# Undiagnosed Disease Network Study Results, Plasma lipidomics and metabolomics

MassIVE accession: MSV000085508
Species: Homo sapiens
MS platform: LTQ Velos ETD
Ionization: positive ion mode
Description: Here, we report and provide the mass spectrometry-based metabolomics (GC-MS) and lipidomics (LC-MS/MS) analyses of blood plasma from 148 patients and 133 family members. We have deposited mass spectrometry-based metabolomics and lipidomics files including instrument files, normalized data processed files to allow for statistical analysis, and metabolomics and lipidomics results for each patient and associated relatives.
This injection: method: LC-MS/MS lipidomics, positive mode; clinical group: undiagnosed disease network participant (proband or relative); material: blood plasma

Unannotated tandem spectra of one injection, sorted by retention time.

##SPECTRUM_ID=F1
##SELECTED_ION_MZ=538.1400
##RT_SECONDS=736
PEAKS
104.107=1000; 184.073=113
$$$$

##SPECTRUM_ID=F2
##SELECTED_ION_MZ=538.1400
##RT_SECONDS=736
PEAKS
520.888=1000; 519.581=92; 477.510=55
453.036=43; 390.402=42; 504.672=36
478.281=36; 449.208=35; 480.148=33
461.071=32; 445.179=31; 434.018=30
$$$$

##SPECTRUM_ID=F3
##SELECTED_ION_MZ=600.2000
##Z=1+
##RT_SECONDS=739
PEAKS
329.090=1000; 237.079=972; 417.035=705
327.092=700; 283.049=646; 281.051=618
239.076=486; 149.045=460; 328.093=387
301.060=374; 253.073=345; 299.061=343
163.060=311; 282.051=305; 238.081=280
343.015=235; 505.110=213; 357.066=188
415.041=173; 255.070=170; 300.060=155
313.093=146; 151.041=142; 147.066=137
361.025=133; 431.084=111; 416.039=99
341.018=94; 165.057=81; 360.032=71
221.084=68; 436.127=62; 164.059=61
354.389=58; 106.936=55; 234.817=53
$$$$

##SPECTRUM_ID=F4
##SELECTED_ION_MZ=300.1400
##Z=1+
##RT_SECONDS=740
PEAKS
282.225=1000; 244.067=459; 245.168=181
258.249=179; 254.209=170; 265.055=147
242.076=133; 144.933=131; 240.271=131
168.075=119; 166.190=116; 179.088=104
200.037=76; 264.159=65; 223.262=59
135.067=52; 197.173=51; 159.140=44
113.051=43; 195.032=42; 263.288=36
127.100=32; 227.258=30
$$$$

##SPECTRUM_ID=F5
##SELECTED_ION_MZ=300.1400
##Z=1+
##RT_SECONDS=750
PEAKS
282.126=1000; 283.174=603; 240.231=400
122.922=352; 218.132=315; 264.302=195
242.063=166; 199.030=154; 265.328=144
256.160=142; 238.985=140; 143.934=114
213.873=111; 216.809=103; 254.195=90
149.967=76; 230.946=72; 167.982=63
212.950=62; 114.058=59; 198.068=57
164.946=54; 179.072=47; 258.147=38
209.195=36; 115.112=35; 181.155=34
164.019=32
$$$$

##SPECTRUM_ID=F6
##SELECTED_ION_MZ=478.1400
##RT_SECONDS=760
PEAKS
461.077=1000; 460.450=505; 429.008=372
459.327=239; 418.494=73; 357.068=63
417.773=59; 420.266=54; 348.695=45
391.187=44; 347.169=43; 443.065=39
393.901=38; 349.334=36; 343.092=36
419.483=34; 364.272=30
$$$$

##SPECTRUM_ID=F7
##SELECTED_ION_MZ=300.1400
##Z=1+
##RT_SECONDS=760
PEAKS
283.174=1000; 282.350=443; 240.162=173
241.198=166; 226.250=161; 284.188=159
258.179=152; 254.272=141; 265.156=136
84.058=93; 198.073=89; 249.122=77
242.222=76; 147.133=70; 121.047=60
167.843=58; 201.225=54; 185.931=52
225.041=50; 272.221=47; 198.950=47
169.116=46; 112.892=42; 222.154=41
109.092=38; 143.144=37; 123.124=32
$$$$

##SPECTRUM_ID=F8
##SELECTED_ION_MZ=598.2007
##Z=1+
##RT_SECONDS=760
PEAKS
253.074=1000; 237.079=518; 327.093=74
281.051=35; 311.097=34
$$$$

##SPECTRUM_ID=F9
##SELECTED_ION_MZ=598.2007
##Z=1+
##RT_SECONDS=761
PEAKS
549.007=1000; 253.011=309; 502.977=292
580.424=174; 236.988=135; 581.315=82
327.013=70; 355.031=40; 370.990=33
$$$$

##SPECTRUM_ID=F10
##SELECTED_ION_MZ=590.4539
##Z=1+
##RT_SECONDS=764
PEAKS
573.316=1000; 572.393=653; 531.234=107
554.421=99; 530.168=92; 513.145=90
504.932=78; 184.051=59; 571.435=57
506.023=54; 527.017=44; 532.115=35
447.319=33; 519.152=31
$$$$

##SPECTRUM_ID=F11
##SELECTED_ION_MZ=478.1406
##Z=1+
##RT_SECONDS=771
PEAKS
460.965=1000; 429.058=115; 459.358=113
349.013=46; 446.070=39; 347.286=32
297.242=31
$$$$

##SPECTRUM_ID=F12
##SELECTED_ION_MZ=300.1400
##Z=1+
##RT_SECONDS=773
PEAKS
282.202=1000; 283.219=955; 241.044=313
272.160=218; 256.219=198; 114.015=184
265.112=165; 168.126=163; 240.090=142
245.144=137; 223.055=119; 156.101=112
112.038=99; 254.290=98; 184.029=89
113.013=69; 198.204=64; 211.070=60
121.111=56; 123.066=56; 91.115=55
111.110=54; 257.220=51; 85.988=51
99.075=49; 183.131=44; 123.954=41
242.216=40; 218.223=39; 116.028=38
273.076=36; 139.078=35; 81.056=33
125.160=32
$$$$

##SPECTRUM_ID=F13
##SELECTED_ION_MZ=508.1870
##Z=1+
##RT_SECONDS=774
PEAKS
459.045=1000; 237.045=346; 489.398=118
490.407=112; 311.025=41; 491.311=32
$$$$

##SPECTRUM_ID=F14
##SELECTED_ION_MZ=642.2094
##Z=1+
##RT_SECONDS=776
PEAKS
355.070=1000; 237.079=544; 281.051=268
285.010=210; 341.018=182; 223.064=173
299.062=140; 359.028=122; 267.000=114
371.101=68; 429.092=51; 601.092=41
540.640=35; 613.179=33; 189.858=33
221.084=32; 111.895=32; 345.698=32
240.985=30
$$$$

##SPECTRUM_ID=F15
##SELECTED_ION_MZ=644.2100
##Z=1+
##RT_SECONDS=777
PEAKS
594.971=1000; 373.079=333; 356.985=277
370.918=208; 609.162=178; 446.977=172
354.960=160; 372.051=143; 593.889=123
355.979=105; 222.948=93; 224.987=74
445.073=71; 446.107=52; 223.996=48
579.051=44
$$$$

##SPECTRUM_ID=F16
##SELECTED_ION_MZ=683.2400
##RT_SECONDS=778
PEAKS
597.957=1000; 665.589=964; 623.401=774
594.978=439; 356.974=419; 656.900=413
638.927=364; 666.601=361; 625.644=359
664.706=346; 674.132=336; 608.901=333
548.048=324; 493.249=321; 639.528=310
553.323=301; 599.005=294; 563.205=266
570.431=230; 594.096=208; 624.502=207
627.508=199; 410.498=183; 339.285=175
644.786=168; 620.215=165; 578.669=164
634.289=162; 439.339=162; 648.407=160
654.236=157; 585.371=156; 577.115=152
461.063=152; 622.743=146; 621.321=143
$$$$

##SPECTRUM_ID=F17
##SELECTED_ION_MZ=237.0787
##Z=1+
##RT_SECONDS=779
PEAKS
219.114=1000; 104.028=502; 179.180=243
177.133=169; 218.142=143; 195.083=84
171.134=67; 180.092=61; 191.100=57
209.245=56; 159.138=53; 105.114=52
109.052=45; 204.839=45; 201.247=45
220.087=41; 139.023=33; 137.088=31
164.101=31
$$$$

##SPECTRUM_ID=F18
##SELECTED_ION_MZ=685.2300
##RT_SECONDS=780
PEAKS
667.449=1000; 668.366=894; 600.737=303
627.433=271; 553.078=265; 452.434=236
656.417=224; 597.257=223; 570.574=206
181.047=196; 415.436=189; 549.121=171
598.807=164; 283.111=158; 541.198=157
177.054=136; 551.282=132; 555.365=130
251.187=129; 610.287=123; 255.209=108
342.070=106; 356.025=105; 327.366=102
193.016=100; 499.466=96; 423.279=94
341.111=90; 267.104=87; 498.191=82
426.440=77; 441.074=77; 659.175=72
608.683=69; 387.107=68; 412.417=66
$$$$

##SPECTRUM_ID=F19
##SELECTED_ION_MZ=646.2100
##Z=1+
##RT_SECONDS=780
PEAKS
596.893=1000; 373.104=236; 375.101=228
611.073=170; 449.106=158; 357.078=156
374.114=116; 358.951=96; 372.131=93
448.044=76; 371.095=70; 447.155=69
581.053=68; 358.028=67; 225.146=64
595.285=47; 223.128=44; 356.073=39
355.023=37; 431.153=34
$$$$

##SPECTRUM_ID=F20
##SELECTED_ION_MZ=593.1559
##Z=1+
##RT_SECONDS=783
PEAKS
354.965=1000; 370.989=244; 584.892=120
577.101=117; 575.398=76; 574.624=48
576.238=40; 163.130=31; 507.961=31
488.980=30
$$$$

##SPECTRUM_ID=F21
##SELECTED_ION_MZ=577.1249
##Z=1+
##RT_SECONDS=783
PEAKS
221.084=1000; 355.070=653; 400.984=644
149.045=597; 281.051=548; 299.061=374
285.010=314; 239.095=293; 415.036=240
147.065=204; 418.992=178; 344.977=164
266.999=160; 326.964=89; 167.057=53
176.049=43; 279.753=39; 409.775=38
182.884=37; 269.722=37; 440.087=35
263.122=33; 373.215=33; 275.299=32
279.063=31; 135.114=30
$$$$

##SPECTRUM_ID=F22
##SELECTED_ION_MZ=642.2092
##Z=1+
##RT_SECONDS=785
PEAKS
355.070=1000; 237.079=524; 281.051=208
267.000=183; 341.016=161; 285.009=149
299.061=148; 223.063=106; 149.044=91
359.031=77; 465.481=57; 206.047=55
225.046=53; 604.314=51; 596.017=49
615.400=49; 126.148=48; 91.035=48
207.026=46; 134.123=45; 347.689=45
540.674=41; 93.993=40
$$$$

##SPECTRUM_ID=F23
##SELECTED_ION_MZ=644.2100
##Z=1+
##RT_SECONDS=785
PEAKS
595.097=1000; 373.042=382; 447.120=326
357.086=314; 371.110=240; 594.414=200
356.101=199; 609.100=189; 355.053=184
372.043=175; 223.124=110; 578.992=106
446.166=105; 445.226=93; 593.374=48
225.229=37
$$$$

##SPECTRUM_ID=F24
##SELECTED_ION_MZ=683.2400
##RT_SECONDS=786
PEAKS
627.222=1000; 665.513=638; 598.117=533
371.020=481; 524.851=378; 515.668=369
492.392=333; 649.480=312; 415.819=290
240.252=261; 664.744=261; 244.985=246
460.912=244; 567.439=223; 624.482=216
598.832=212; 339.410=181; 481.110=180
312.117=164; 559.325=164; 265.152=147
289.188=140; 593.206=138; 449.060=132
299.118=127; 262.209=110; 651.044=109
622.591=108; 604.527=105; 497.356=100
437.097=95; 631.377=79; 608.262=71
551.179=68; 211.072=63; 589.106=62
$$$$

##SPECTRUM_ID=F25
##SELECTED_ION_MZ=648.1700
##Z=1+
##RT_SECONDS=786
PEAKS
598.961=1000; 359.068=307; 358.052=194
375.061=178; 630.077=172; 613.042=144
450.026=107; 448.207=90; 374.128=90
606.057=88; 376.125=87; 498.153=80
371.944=76; 563.675=75; 449.066=75
356.989=74; 373.138=68; 425.983=63
582.090=62; 231.020=59; 576.291=58
224.109=58
$$$$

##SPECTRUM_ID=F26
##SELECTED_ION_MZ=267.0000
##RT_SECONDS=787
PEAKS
266.999=1000; 145.104=22; 129.073=15
250.966=15; 209.081=7; 169.086=7
122.060=6; 253.953=6; 224.980=6
183.095=5
$$$$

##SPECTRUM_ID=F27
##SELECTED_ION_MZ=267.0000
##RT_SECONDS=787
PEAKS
249.179=1000; 176.213=468; 248.239=403
225.163=303; 169.096=296; 209.181=260
207.077=258; 177.217=190; 145.095=190
129.152=175; 123.120=166; 221.207=165
203.220=147; 193.065=140; 137.008=139
152.812=136; 125.099=133; 109.032=133
178.978=133; 155.124=126; 220.219=122
231.236=122; 191.227=121; 206.096=101
143.042=96; 121.979=94; 170.160=92
151.128=87; 210.881=83; 195.009=81
256.993=72; 164.080=70; 111.061=60
133.115=58; 139.031=53; 102.017=50
$$$$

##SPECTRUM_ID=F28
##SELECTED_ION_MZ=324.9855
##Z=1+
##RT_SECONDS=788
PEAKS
324.986=1000; 309.963=8
$$$$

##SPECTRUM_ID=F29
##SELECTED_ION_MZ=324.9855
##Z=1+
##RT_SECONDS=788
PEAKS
307.310=1000; 265.121=301; 306.329=192
267.088=173; 209.190=163; 279.266=159
289.132=156; 223.212=148; 308.218=130
177.070=121; 193.224=115; 205.169=111
165.162=110; 123.157=103; 236.981=100
281.186=83; 220.187=80; 297.190=75
195.164=72; 117.121=70; 112.963=69
251.021=65; 151.189=65; 211.171=65
241.139=63; 269.280=63; 283.346=59
191.157=54; 183.009=50; 173.209=46
181.035=46; 153.172=45; 179.059=44
158.101=43; 189.019=37; 225.189=36
$$$$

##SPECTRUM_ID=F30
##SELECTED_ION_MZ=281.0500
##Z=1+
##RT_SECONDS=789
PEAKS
263.160=1000; 206.980=475; 245.185=292
205.993=284; 221.161=224; 205.099=160
150.872=137; 193.110=85; 191.064=70
239.199=66; 235.253=64; 262.047=60
148.980=58; 123.117=57; 104.990=52
101.074=49; 153.165=49; 144.018=49
264.241=49; 264.936=46; 168.981=40
179.038=37; 125.032=37; 211.118=35
199.170=34; 137.080=33
$$$$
